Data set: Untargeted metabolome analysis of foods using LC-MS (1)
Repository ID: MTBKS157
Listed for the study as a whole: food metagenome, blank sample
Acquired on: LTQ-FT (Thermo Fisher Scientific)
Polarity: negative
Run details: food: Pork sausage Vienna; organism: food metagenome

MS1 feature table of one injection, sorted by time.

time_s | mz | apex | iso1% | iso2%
672 | 660.970 | 3.2e4 | - | -
672 | 682.747 | 3.0e4 | - | -
672 | 541.012 | 2.1e4 | - | -
672 | 752.565 | 1.9e4 | - | -
672 | 646.793 | 1.9e4 | - | -
672 | 488.836 | 1.5e4 | - | -
674 | 1015.214 | 2.9e4 | - | -
674 | 1023.221 | 2.5e4 | - | -
674 | 460.367 | 1.9e4 | - | -
674 | 127.331 | 1.5e4 | - | -
676 | 1110.259 | 2.7e4 | - | -
676 | 1083.203 | 2.6e4 | - | -
676 | 670.717 | 2.1e4 | - | -
678 | 449.382 | 2.5e4 | - | -
678 | 587.183 | 2.3e4 | - | -
679 | 394.601 | 2.7e4 | - | -
679 | 545.172 | 2.6e4 | - | -
679 | 283.058 | 2.6e4 | - | -
681 | 552.438 | 3.1e4 | - | -
681 | 789.190 | 2.8e4 | - | -
681 | 527.076 | 2.0e4 | - | -
681 | 539.573 | 2.0e4 | - | -
681 | 394.589 | 1.4e4 | - | -
681 | 711.201 | 1.2e4 | - | -
683 | 448.262 | 2.4e4 | - | -
683 | 844.095 | 2.4e4 | - | -
683 | 933.026 | 2.3e4 | - | -
683 | 502.212 | 2.1e4 | - | -
683 | 424.950 | 1.8e4 | - | -
683 | 539.595 | 1.8e4 | - | -
684 | 879.059 | 3.3e4 | - | -
684 | 937.019 | 2.8e4 | - | -
684 | 452.706 | 2.4e4 | - | -
684 | 613.794 | 2.2e4 | - | -
686 | 504.629 | 2.9e4 | - | -
686 | 328.757 | 2.8e4 | - | -
686 | 512.661 | 2.7e4 | - | -
686 | 608.130 | 2.5e4 | - | -
686 | 578.652 | 2.5e4 | - | -
686 | 539.601 | 2.4e4 | - | -
